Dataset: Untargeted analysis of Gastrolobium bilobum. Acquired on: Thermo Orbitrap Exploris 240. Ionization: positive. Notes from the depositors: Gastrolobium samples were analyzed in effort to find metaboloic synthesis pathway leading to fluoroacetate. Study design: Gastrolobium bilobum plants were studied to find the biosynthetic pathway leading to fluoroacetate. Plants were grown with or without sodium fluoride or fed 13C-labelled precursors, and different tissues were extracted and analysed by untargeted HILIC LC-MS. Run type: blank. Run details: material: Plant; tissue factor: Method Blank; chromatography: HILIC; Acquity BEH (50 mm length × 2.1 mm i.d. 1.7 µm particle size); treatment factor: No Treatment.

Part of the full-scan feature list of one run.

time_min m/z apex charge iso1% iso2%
0.09 153.138 4.1e4 - - -
0.09 196.169 4.0e4 - - -
0.09 102.128 8.3e5 - - -
0.09 108.068 7.4e5 - - -
0.09 96.057 3.9e4 - - -
0.09 61.048 4.7e4 - - -
0.09 64.016 5.5e5 - - -
0.09 228.007 6.0e4 - - -
0.09 95.062 4.5e4 - - -
0.10 88.112 9.4e5 - - -
0.10 196.126 3.8e4 - - -
0.10 79.029 8.6e5 - - -
0.10 82.048 6.6e5 - - -
0.10 95.056 5.4e4 - - -
0.10 89.079 5.2e4 - - -
0.10 80.049 3.8e4 - - -
0.10 60.044 1.4e6 - - -
0.10 64.016 5.6e5 - - -
0.10 67.043 7.8e4 - - -
0.10 227.030 7.3e4 - - -
0.10 201.976 6.0e4 - - -
0.10 178.881 4.0e4 - - -
0.10 67.037 3.9e4 - - -
0.11 281.214 4.4e4 - - -
0.11 88.112 9.6e5 - - -
0.11 82.052 1.9e6 - - -
0.11 60.064 1.0e6 - - -
0.11 79.029 8.8e5 - - -
0.11 102.128 8.1e5 - - -
0.11 66.034 7.9e5 - - -
0.11 94.052 5.3e5 - - -
0.11 493.349 4.1e4 - - -
0.11 212.070 4.0e4 - - -
0.12 55.031 1.3e5 - - -
0.12 244.191 5.2e4 - - -
0.12 468.389 3.8e4 - - -
0.12 60.044 1.3e6 - - -
0.12 387.180 4.5e4 - - -
0.12 272.170 4.2e4 - - -
0.12 74.060 3.8e4 - - -
